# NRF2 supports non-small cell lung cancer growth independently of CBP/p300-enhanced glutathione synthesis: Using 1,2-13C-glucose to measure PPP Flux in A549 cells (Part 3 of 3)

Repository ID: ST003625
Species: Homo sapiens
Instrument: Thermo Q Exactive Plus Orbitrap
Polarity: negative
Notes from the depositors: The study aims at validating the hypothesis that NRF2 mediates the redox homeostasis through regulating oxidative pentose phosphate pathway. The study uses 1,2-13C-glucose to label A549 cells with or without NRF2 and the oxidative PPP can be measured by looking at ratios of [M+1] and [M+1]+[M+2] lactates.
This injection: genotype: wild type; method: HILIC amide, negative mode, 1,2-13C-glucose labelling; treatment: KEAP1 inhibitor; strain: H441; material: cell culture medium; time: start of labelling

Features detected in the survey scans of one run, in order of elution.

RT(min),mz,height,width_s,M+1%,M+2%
4.46,110.035,8.5e4,19,-,-
4.46,234.958,7.4e4,4,-,-
4.47,96.968,1.3e6,2,-,-
4.47,212.995,1.6e5,1,-,-
4.47,116.971,1.0e5,1,-,-
4.47,140.961,2.0e5,5,-,-
4.47,376.741,1.1e5,2,-,-
4.47,456.996,9.8e4,12,-,-
4.47,328.835,8.2e4,5,-,-
4.47,213.982,7.4e4,12,-,-
4.48,154.946,7.5e5,14,-,-
4.48,417.073,4.7e5,16,-,-
4.48,125.899,2.5e5,2,-,-
4.48,174.992,2.0e5,50,-,-
4.48,248.845,1.2e5,5,-,-
4.48,156.981,1.0e5,7,-,-
4.48,148.906,9.8e4,16,-,-
4.48,242.054,8.2e4,7,-,-
4.48,411.087,7.2e4,2,-,-
4.48,356.049,4.5e5,19,47,-
4.48,343.059,2.3e5,17,-,-
4.48,386.544,1.1e5,7,-,-
4.48,216.899,7.7e4,6,-,-
4.48,375.553,7.6e5,7,-,-
4.48,167.877,3.4e5,60,-,-
4.48,88.987,2.5e5,19,-,-
4.48,143.020,2.2e5,4,-,-
4.48,169.873,9.4e4,6,-,-
4.48,238.870,8.9e4,13,-,-
4.49,159.938,1.0e5,16,-,-
4.49,276.582,8.8e4,7,-,-
4.49,320.573,7.8e4,4,-,-
4.49,419.089,2.0e5,14,-,-
4.49,355.557,1.7e5,13,-,-
4.49,111.019,1.3e5,12,-,-
4.49,154.994,1.1e5,4,-,-
4.50,376.055,3.5e5,4,27,-
4.50,310.036,2.8e5,18,26,-
4.50,141.011,1.7e5,5,-,-
4.50,730.132,1.5e5,6,41,-
4.50,127.000,8.2e5,10,-,-
4.50,116.933,4.3e5,12,-,-
4.50,242.706,2.4e5,5,-,-
4.50,342.567,1.7e5,6,-,-
4.50,116.971,7.7e4,8,-,-
4.50,409.075,7.2e4,2,-,-
4.51,343.046,1.4e5,13,-,-
4.51,371.058,3.2e5,4,-,-
4.51,376.406,1.6e5,8,-,-
4.51,504.760,9.1e4,3,-,-
4.51,382.069,8.8e4,11,-,-
4.52,125.899,2.5e5,3,-,-
4.52,366.067,1.3e5,6,-,-
4.52,171.873,1.1e5,6,-,-
4.52,358.944,7.2e4,20,-,-
4.52,132.922,4.2e5,60,-,-
4.52,372.067,9.2e4,1,-,-
4.52,105.954,8.4e4,4,-,-
4.52,155.063,7.8e4,13,-,-
4.52,137.026,7.6e4,13,-,-
4.53,361.020,1.5e5,4,-,-
4.53,249.099,1.2e5,5,-,-
4.54,371.727,9.8e4,10,-,-
4.54,118.029,2.6e5,13,-,-
4.54,180.006,1.2e5,5,-,-
4.54,557.092,9.3e4,2,-,-
4.55,130.991,2.2e5,12,-,-
4.55,418.077,1.4e5,12,-,-
4.55,66.017,1.0e5,12,-,-
4.55,328.071,9.1e4,10,-,-
4.55,364.047,3.9e5,7,58,-
4.55,184.009,1.1e5,1,-,-
4.56,370.731,1.2e5,4,-,-
4.56,155.007,8.5e4,4,-,-
4.56,137.035,9.2e4,25,-,-
4.56,158.988,8.3e4,12,-,-
4.57,117.928,1.1e6,10,-,-
4.57,381.734,1.2e5,9,-,-
4.57,125.042,7.3e5,16,-,-
4.57,362.733,1.3e5,3,-,-
4.57,401.078,8.5e4,5,-,-
4.57,372.068,2.0e5,5,40,-
4.57,240.871,1.5e5,12,-,-
4.57,573.105,1.1e5,4,75,-
4.57,137.986,8.6e4,45,-,-
4.57,382.403,7.7e4,3,-,-
4.58,381.881,1.1e5,15,-,-
4.58,504.759,7.2e4,2,-,-
4.58,362.399,2.0e5,7,-,-
4.58,416.748,1.2e5,8,-,-
4.58,369.726,7.7e4,5,-,-
4.59,125.899,2.6e5,6,-,-
4.59,169.992,7.9e4,8,-,-
4.59,130.930,7.4e4,5,-,-
4.59,407.082,1.4e5,11,-,-
4.59,60.014,1.3e5,3,-,-
4.59,197.154,8.1e4,23,-,-
4.59,124.041,7.9e4,4,-,-
4.59,414.743,7.8e4,2,-,-
4.60,121.028,6.7e5,74,-,-
